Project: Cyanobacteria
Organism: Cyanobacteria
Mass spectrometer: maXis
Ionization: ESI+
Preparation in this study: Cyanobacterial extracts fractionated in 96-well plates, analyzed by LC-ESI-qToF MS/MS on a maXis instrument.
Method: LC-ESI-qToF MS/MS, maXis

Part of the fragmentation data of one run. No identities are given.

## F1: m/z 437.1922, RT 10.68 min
mz,intensity
125.1339,28
141.1293,23
172.0188,32
184.8936,25
191.1737,25
232.9837,28
247.1373,28
253.9044,20
285.3042,21
293.1743,22
312.8604,21
315.1555,44
360.1939,26
369.0302,21
370.8708,20
371.1568,38
372.1785,23
374.2762,23
377.2699,24
389.8511,22
395.3503,20
434.2877,100
435.0311,23
435.2137,25
435.2531,19
435.2907,82
435.3608,25

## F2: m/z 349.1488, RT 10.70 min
mz,intensity
114.0579,58
123.1036,59
198.2080,54
214.9646,60
218.1778,100
347.1923,58
347.2850,60

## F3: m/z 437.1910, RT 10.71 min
mz,intensity
167.0067,17
184.8845,18
199.0997,17
209.1875,19
214.2564,19
232.9778,17
256.9794,18
300.9619,41
303.9860,21
315.1805,22
317.2111,24
320.8607,16
338.1510,18
360.3187,17
368.9578,20
371.1671,44
371.9178,22
373.2926,17
374.2493,21
375.2656,37
379.3133,20
434.2860,100
435.2159,17
435.2909,48

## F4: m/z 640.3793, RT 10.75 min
mz,intensity
135.0095,30
158.9609,47
173.1507,27
212.0838,28
214.1750,25
226.9512,100
228.9565,27
250.9587,25
265.9776,26
283.2632,71
312.2959,27
337.1312,25
344.9423,25
352.8914,32
371.1612,31
391.0822,25
395.2085,30
430.9152,24
440.9358,28
465.2251,26
472.7822,24
505.0814,28
510.5556,28
569.2987,40
569.3723,25
603.4014,24
606.3912,47
606.8876,38
608.3770,25
616.6985,40
636.8357,26
637.3555,54
637.9649,64
638.4745,33
638.5988,26

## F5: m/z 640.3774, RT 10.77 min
mz,intensity
139.1111,50
158.9708,45
176.1454,48
226.9537,89
229.0257,59
230.9869,50
243.1845,61
255.2274,56
256.2401,47
265.9694,80
283.2650,86
284.2706,66
285.9837,54
288.2356,47
296.9098,49
297.3350,47
311.3142,47
362.9207,50
364.9273,51
374.2582,47
387.2827,54
401.9447,46
411.3770,68
439.1368,48
439.1827,52
444.2715,56
471.0920,51
569.3203,49
576.1285,51
576.8832,49
629.4486,54
629.7109,54
636.3334,56
637.3773,100
637.7696,53
637.9585,52

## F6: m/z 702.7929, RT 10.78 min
mz,intensity
158.9638,11
226.9502,44
243.9421,8
256.9636,8
259.9092,11
272.9731,7
283.0941,8
283.1913,8
284.1228,9
286.3079,13
308.1140,8
312.3260,7
361.1577,8
362.9239,26
375.2018,7
379.0345,8
406.2722,8
413.2070,8
419.3160,20
430.9113,100
431.1685,8
431.9149,15
432.9153,9
444.8588,7
448.9006,9
477.2961,7
478.2658,7
479.0493,7
498.8924,32
538.2260,7
566.8820,22
569.3104,8
614.3586,8
634.8638,12
640.4252,7
658.5208,7

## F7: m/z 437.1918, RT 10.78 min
mz,intensity
120.9849,21
142.1357,26
167.0376,30
184.8891,27
223.9387,21
233.9050,20
249.0868,26
252.8793,30
266.9843,28
298.1315,22
305.1562,21
315.1551,23
317.2254,30
320.2873,24
320.8641,14
353.8524,23
359.1943,32
371.1640,41
372.1596,21
374.2697,20
374.2967,21
375.2754,34
377.1930,20
391.2119,21
399.2052,21
434.2870,93
435.2141,22
435.2537,20
435.2938,100
435.3843,34

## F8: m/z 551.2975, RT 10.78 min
mz,intensity
119.0451,49
130.1597,100
131.1582,51
142.9409,53
158.9627,99
184.8884,48
216.1360,60
226.2580,45
226.9513,47
236.9332,49
240.2799,71
254.2819,55
265.9613,45
279.1978,42
280.9058,49
286.9434,51
297.2527,48
298.3458,48
304.9199,43
311.2335,49
331.1740,43
350.9654,58
366.9657,45
374.1042,44
441.2969,45
480.9760,48
481.2616,83
482.2509,50
513.4276,51
533.3077,48
543.3801,55
548.3678,45
548.5723,49
549.3458,43
549.4772,53
549.5844,47

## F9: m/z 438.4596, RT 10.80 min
mz,intensity
123.0419,77
173.1271,63
184.1020,88
185.0805,72
203.1288,77
229.1130,100
232.9839,73
242.2763,67
252.1230,82
300.9688,75
315.1550,68
349.2307,75
357.1535,68
369.2369,77
371.1567,55
372.1611,68
375.2635,68
381.1950,67
399.2450,62
399.2887,58
406.2080,78
435.3066,77
435.3387,77
436.9549,88

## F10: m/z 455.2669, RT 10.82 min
mz,intensity
158.9610,25
163.1142,30
166.0801,32
175.0199,26
184.8887,28
189.0153,26
207.1011,34
216.9326,34
226.9532,34
231.0205,33
232.9812,39
252.8783,38
252.9707,31
253.8987,34
278.9888,25
287.0280,25
287.1494,32
293.0013,30
296.3482,32
315.1581,50
320.8755,26
352.2928,47
365.7249,34
371.1514,26
386.9740,30
390.2568,30
391.2164,27
413.2611,46
414.2881,30
452.2629,30
452.2942,31
452.7910,26
453.2085,43
453.2930,100
453.4074,30

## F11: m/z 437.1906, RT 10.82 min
mz,intensity
107.9690,20
142.0837,16
175.1121,25
216.9151,20
265.9767,20
284.2953,15
301.9780,14
305.2505,20
315.1537,14
320.8591,30
324.0158,15
328.3528,16
344.0232,14
371.1455,18
374.2664,14
374.3203,19
375.2841,17
376.9424,16
421.4255,16
434.2274,14
434.2904,49
435.2064,18
435.2476,13
435.2948,100

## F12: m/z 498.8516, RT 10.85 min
mz,intensity
90.9772,9
123.0398,8
123.1016,9
130.9238,9
158.9669,21
172.0165,11
217.1026,10
220.1236,9
226.9519,100
227.9550,12
228.9747,9
258.2795,8
276.1514,9
277.2799,8
277.9363,11
281.1629,8
362.9268,21
363.9445,8
388.8508,13
433.3820,11
441.2938,23
442.3074,8
455.3149,46
456.1375,9
456.3194,25
457.1641,10
457.2734,8
463.2747,8
474.3325,10
495.5728,13
495.8464,11
496.2851,10
496.3377,8
496.8290,9
497.2818,10
497.3268,9

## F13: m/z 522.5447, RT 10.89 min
mz,intensity
81.9592,10
108.0828,12
131.0605,12
133.0863,11
142.9368,27
151.1333,11
184.8860,11
215.0701,11
226.9527,17
252.8781,13
254.2857,17
268.3037,11
270.3184,21
282.3116,11
283.2688,12
301.9089,12
315.0010,13
385.1772,11
388.1296,11
415.2445,11
435.2481,12
455.3143,100
456.2745,13
456.3101,18
456.8229,19
463.3008,12
474.3459,12
485.2756,11
498.7528,13
503.3144,18
506.7647,11
519.3241,17
519.3594,21
519.5632,14
520.3200,25
520.5844,30

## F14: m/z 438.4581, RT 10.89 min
mz,intensity
122.0972,28
149.0202,26
166.2161,23
167.2051,25
185.8883,25
206.0832,28
214.2612,33
216.9240,26
218.9093,30
221.1256,26
226.9563,30
237.9944,28
242.2922,100
243.0795,29
271.0147,27
271.9949,28
284.2944,23
301.9677,32
320.8864,32
324.8904,24
369.2223,24
371.1664,54
371.2235,31
372.1565,37
390.2923,27
435.2357,23
435.2909,47
436.2823,38
436.3155,36

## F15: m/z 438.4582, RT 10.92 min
mz,intensity
129.9922,31
158.9687,24
163.1244,28
165.0154,29
172.1159,27
173.0149,24
186.8961,30
213.1169,29
214.2598,34
216.9211,32
232.9832,54
233.0148,39
243.2874,24
259.7334,25
269.9939,23
284.1335,25
300.9739,28
305.9846,26
315.1570,26
329.1683,27
361.2795,24
368.9625,25
369.2683,25
371.1650,100
372.1643,28
376.2699,26
419.2924,26
429.2422,24
435.2296,24
435.2964,88
436.1868,26
436.2971,42
436.4153,34

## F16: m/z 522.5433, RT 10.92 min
mz,intensity
108.0828,36
135.0005,38
136.1147,32
142.9402,64
171.0031,30
184.8861,42
240.2674,30
241.2652,33
254.2858,36
271.3130,38
276.1550,43
281.9544,39
282.3120,33
292.1848,36
293.2604,30
294.9664,33
298.3348,30
311.3114,33
318.9044,41
318.9897,30
329.1322,39
350.9438,35
385.1857,36
388.8602,33
399.2379,34
441.2985,67
443.3588,35
455.3118,96
456.3219,91
457.2857,38
474.9442,36
519.3331,32
519.5596,100
520.2403,32
520.3452,33
520.5656,81

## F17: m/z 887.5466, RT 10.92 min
mz,intensity
122.0994,6
171.0031,7
216.9208,7
226.9543,15
231.1992,7
243.9426,7
249.0308,7
284.9154,6
284.9423,6
287.1294,6
314.1789,6
362.9428,7
364.9456,7
421.9447,8
430.9176,9
455.3123,100
456.3148,30
457.2696,11
457.3189,12
469.2845,8
498.2021,6
507.4952,7
522.6163,6
551.3127,6
562.5293,6
562.9116,6
597.8683,9
666.5057,7
753.4748,6
803.9913,6
823.6827,8
841.5685,7
883.6273,12
883.7653,7
885.3501,8
887.5392,9

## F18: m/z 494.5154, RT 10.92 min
mz,intensity
83.8996,5
90.9809,4
120.9830,4
158.9624,5
185.8992,6
189.0866,4
209.0413,6
215.0877,4
226.9497,18
226.9773,5
253.0405,7
288.9286,5
294.9433,5
306.2077,4
315.1565,5
357.1500,4
362.9227,3
411.2044,5
427.8872,5
436.4819,5
447.7810,6
451.3582,5
455.1425,4
455.3151,100
456.3144,28
457.1250,6
457.3118,4
473.3282,5
485.8369,4
491.1884,4
491.2678,5
491.3594,5
492.2927,5

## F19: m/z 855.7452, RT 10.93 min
mz,intensity
118.9715,6
150.1249,10
158.9626,10
226.9505,16
229.0111,6
242.9276,6
245.1124,6
300.9626,7
308.8835,6
311.1324,6
311.9471,7
325.0626,8
351.1786,6
362.9344,8
376.2516,7
427.2814,8
430.9134,6
434.2845,11
436.9434,6
437.3677,6
438.5032,32
439.5054,20
441.2969,100
442.2981,34
447.9076,14
455.3147,9
457.2654,7
501.3574,8
515.8840,8
524.8200,6
632.2811,7
634.8790,9
652.9486,7
702.8450,6
719.8575,9
852.6030,11

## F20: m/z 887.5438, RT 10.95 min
mz,intensity
136.1079,11
165.0922,5
171.0059,6
176.0667,5
216.9213,6
218.9302,7
226.9521,20
228.9903,6
242.9309,7
272.1922,6
284.9123,6
294.9352,6
315.1744,6
329.1720,6
330.1852,6
344.9949,6
362.9249,8
368.9590,6
430.9155,5
431.9137,7
438.5102,9
440.8325,5
455.3143,100
456.3150,59
457.2646,11
457.3163,8
470.2923,6
471.2789,10
479.7652,6
487.6677,6
493.1574,6
498.8967,7
612.4880,5
753.8578,6
819.3242,6
885.6719,9

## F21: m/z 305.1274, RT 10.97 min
mz,intensity
81.9900,42
107.9693,53
108.0789,37
149.0253,38
150.0227,46
158.9714,37
171.0632,53
172.1031,39
222.2398,34
240.1667,40
285.1274,35
303.1016,45
303.1408,100
303.1691,52

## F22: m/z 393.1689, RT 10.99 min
mz,intensity
132.9120,45
149.0299,63
166.0905,46
179.1369,36
189.0866,76
215.0848,35
226.9487,52
282.9542,36
288.0336,39
325.1379,35
327.9386,54
357.2182,50
359.2290,34
375.4184,54
377.2440,35
390.2576,100
391.1964,31
391.2734,72

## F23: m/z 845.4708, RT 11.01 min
mz,intensity
105.0695,10
167.1482,10
175.9500,10
200.9456,10
209.0351,19
226.9524,35
325.0619,11
332.9686,12
349.2455,10
362.9234,14
414.2713,15
416.1889,11
420.2903,12
423.8913,12
428.2403,10
430.9159,16
438.5042,11
441.2957,25
455.3134,11
461.2313,12
474.2193,10
489.2703,10
517.2560,56
518.2579,26
519.2574,13
551.2508,11
602.2875,12
603.2930,100
604.2953,26
712.8796,10
777.5831,12
813.5202,11
841.6879,13
842.5444,10
843.5284,21
843.7053,19

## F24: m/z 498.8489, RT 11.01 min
mz,intensity
107.9689,7
158.9615,22
160.9688,9
172.0137,9
173.1192,7
175.0122,7
184.8892,8
211.0708,8
226.8450,8
226.9508,100
329.1640,7
362.9288,17
368.2190,10
409.4504,7
428.2485,12
430.9099,19
433.2655,7
439.2911,8
441.2802,7
455.3111,100
456.1357,7
456.3169,41
456.4479,7
457.3206,12
458.1413,7
458.3414,8
458.9464,7
463.7582,9
463.7917,9
464.9243,8
473.3575,10
495.5620,15
496.3195,9
496.5766,12
496.7988,10
497.2392,14

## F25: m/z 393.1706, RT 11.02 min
mz,intensity
154.9677,45
158.9684,46
191.7740,38
215.1777,47
225.1631,55
254.9900,46
276.1213,44
334.1932,43
348.1458,42
375.3290,37
390.1815,42
390.2608,100
391.2269,49
391.2676,49

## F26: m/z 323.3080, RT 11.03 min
mz,intensity
92.0579,53
137.0794,59
144.0898,57
155.0841,67
160.1067,100
160.1293,56
184.9777,47
186.2191,58
201.1177,53
255.1171,44
298.0559,53
321.1349,59
321.1995,51
321.2244,85

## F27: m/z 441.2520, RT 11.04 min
mz,intensity
223.1027,4
231.0805,3
235.0014,4
299.1620,5
303.9060,3
310.8648,3
371.1611,9
377.1308,4
436.1356,4
438.5014,100
439.2571,4
439.5046,87

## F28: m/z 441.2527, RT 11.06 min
mz,intensity
151.0253,6
158.9682,5
167.0092,5
172.1336,5
175.0301,6
186.2216,7
214.2489,5
242.2868,7
255.2091,6
257.1115,6
265.9623,7
273.0583,5
299.1696,9
300.8926,5
306.9345,6
307.0147,6
317.2180,7
358.1540,7
371.1632,10
372.1642,8
389.1640,5
399.1889,5
400.2191,7
414.2507,5
436.3392,5
438.2406,5
438.4511,8
438.5018,100
439.2430,5
439.2796,6
439.5041,98

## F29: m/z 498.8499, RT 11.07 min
mz,intensity
158.9629,22
162.9995,7
173.1165,7
184.8828,8
192.9438,8
217.1051,10
226.9520,100
227.9579,13
228.0360,10
229.0797,10
243.1222,8
294.9385,14
294.9655,7
345.1821,9
359.1412,9
362.9256,24
366.2721,10
401.2307,7
431.2383,6
433.1989,8
438.2572,6
455.3107,85
456.3154,15
457.1832,10
457.2598,7
457.3155,16
473.3225,7
495.5702,18
496.3322,10
496.3949,7
496.5506,8
496.7097,7
496.8355,7
497.2309,10
497.2952,8
497.3307,13

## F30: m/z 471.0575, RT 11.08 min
mz,intensity
116.0519,65
129.9885,24
158.9581,17
172.1150,47
200.9524,30
208.0792,21
208.1010,23
226.9505,74
231.0774,19
231.9008,20
243.9449,18
265.9614,85
270.9779,33
286.0407,23
289.0324,20
327.1418,21
336.9316,29
337.1417,34
358.0862,24
365.2257,18
381.1169,20
390.2754,20
391.6641,20
401.1828,19
405.0015,21
407.1103,24
441.2652,24
444.2375,19
460.6567,18
468.0909,18
468.4180,19
468.8057,21
469.0943,23
469.2901,99
469.3202,100
469.3893,34

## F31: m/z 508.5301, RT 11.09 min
mz,intensity
166.0874,33
188.0614,28
211.1804,29
226.2069,37
253.2612,34
261.1421,31
265.9726,43
269.3069,38
271.3219,29
306.2238,31
307.0913,34
323.1775,36
346.7807,34
369.2212,38
370.9397,31
372.1400,29
375.9262,34
381.1946,34
391.1642,34
408.2592,39
411.3281,50
425.1411,33
437.2424,35
441.2948,100
442.2997,65
443.3064,35
454.4815,30
469.3218,39
471.0973,63
474.3098,34
475.8058,31
505.2701,30
505.3445,33
505.5025,32
505.5726,32
506.5220,43

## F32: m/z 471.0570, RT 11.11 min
mz,intensity
116.0532,28
126.1240,13
129.9863,14
142.1166,13
165.1299,22
172.1176,60
173.1060,12
173.1243,13
200.9549,13
226.9492,32
234.2152,16
238.9811,16
243.0788,15
243.9574,13
254.2945,18
265.9630,32
266.9528,26
269.9604,13
270.9799,15
284.0287,15
286.0263,12
289.0838,12
299.1489,13
300.2890,13
329.1204,16
336.9260,13
339.0660,12
357.3262,13
377.1849,15
428.2811,16
468.2098,14
468.2854,12
469.2875,100
469.3243,96
469.3883,31
469.4664,12

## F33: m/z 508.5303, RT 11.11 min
mz,intensity
106.9520,41
124.1122,44
142.9337,34
144.0920,45
163.1112,51
167.0015,40
188.9903,36
197.9811,39
254.2807,65
256.3004,35
259.2327,45
271.3187,39
284.9548,34
286.2931,42
330.8914,46
338.3849,35
344.0113,39
372.1700,48
406.2558,42
433.2237,35
437.2370,45
439.1506,40
440.1405,37
441.2956,100
442.2980,58
464.5208,35
471.1694,52
495.3981,44
505.3197,47
506.2708,47
506.3100,66
506.5648,58

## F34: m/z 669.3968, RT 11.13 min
mz,intensity
135.1207,19
158.9651,18
224.9465,21
226.9509,100
227.9524,31
233.0845,20
237.1510,21
243.9443,25
244.1600,20
250.1077,29
265.9613,49
283.2623,38
294.9355,20
312.2949,54
340.3319,19
362.9249,29
372.2677,22
424.9043,17
430.9160,42
441.2998,23
498.9045,19
535.2399,22
600.3954,25
604.8594,17
609.4136,17
610.3569,19
637.3335,18
638.8714,18
640.4916,22
663.5193,19
666.3871,34
666.6594,18
666.8379,21
666.9856,44
667.4014,57

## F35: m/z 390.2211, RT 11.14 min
mz,intensity
120.9851,86
129.9876,78
146.9845,80
167.0327,84
167.0945,70
184.9022,86
252.8744,88
254.0287,98
258.1102,92
289.1860,100
289.2435,74
306.1480,78
369.2566,74
371.2434,80
388.1608,74

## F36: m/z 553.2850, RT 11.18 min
mz,intensity
90.9767,3
122.0944,5
226.9555,4
254.2803,4
265.9671,5
312.2900,5
441.2128,4
485.3441,3
497.2785,100
498.2799,42
499.2852,4
550.6277,16
551.2700,4
551.3521,24
551.6292,10

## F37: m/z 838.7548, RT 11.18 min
mz,intensity
150.1365,10
226.9504,100
227.9714,13
228.1981,11
253.8757,11
271.1324,10
291.1847,10
293.2150,10
294.9405,15
300.9925,13
329.1888,10
362.9265,27
363.0388,10
407.3148,10
413.1538,11
430.9133,17
437.8613,10
464.8893,10
465.2326,10
469.3268,16
498.8933,10
505.8274,13
506.2973,10
546.0306,14
566.8862,28
570.0218,13
572.9040,9
586.3008,10
606.9144,10
634.8801,11
702.8569,47
703.8694,12
705.5931,10
767.6498,10
768.1681,10
820.7733,11

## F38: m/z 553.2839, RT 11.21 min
mz,intensity
210.1124,10
211.0016,9
232.1346,8
254.2854,8
255.3017,8
270.2977,8
284.2574,8
298.3538,9
313.0827,11
395.7270,11
418.9335,9
424.1539,9
441.2209,18
464.5199,13
483.2567,10
497.2073,9
497.2788,100
498.2843,66
498.8538,10
514.9890,8
516.2991,8
518.3445,8
521.8155,8
522.3155,11
536.5674,10
539.3071,8
540.9022,14
543.8816,12
549.8602,10
550.4622,9
550.5461,9
550.6267,79
551.2279,11
551.3515,50
551.4402,10
551.6349,50

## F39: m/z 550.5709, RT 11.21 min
mz,intensity
122.0958,20
127.0353,16
130.1645,20
140.0656,16
140.0821,21
213.0730,16
243.9370,29
255.2844,19
256.9765,15
269.3075,32
270.3164,16
270.9948,17
273.0983,15
278.0092,19
282.3194,31
293.3009,21
296.2796,19
296.3584,16
298.3069,17
303.1613,27
310.3464,21
389.1372,17
429.2293,17
464.5200,16
468.3113,16
470.3328,24
481.2597,29
482.2700,18
497.2781,100
498.2820,37
519.3242,19
547.3763,21
547.4881,16
548.3621,16
548.5842,23
548.8343,17

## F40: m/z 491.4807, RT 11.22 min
mz,intensity
111.1195,52
122.0970,43
149.0200,58
167.0301,48
212.2317,45
216.9208,49
219.9760,43
226.9501,46
240.2655,82
241.2715,49
242.2853,65
270.3096,51
270.9738,57
289.1824,49
309.1978,48
320.8647,49
322.2453,44
339.1509,45
343.1269,55
354.9014,49
357.1350,56
376.8649,43
397.3235,51
423.9982,51
424.9328,51
425.1331,42
448.1678,70
488.1852,44
488.3358,43
488.5281,46
488.8372,73
489.2581,35
489.2924,100
489.3467,52
489.3992,42
489.5665,61
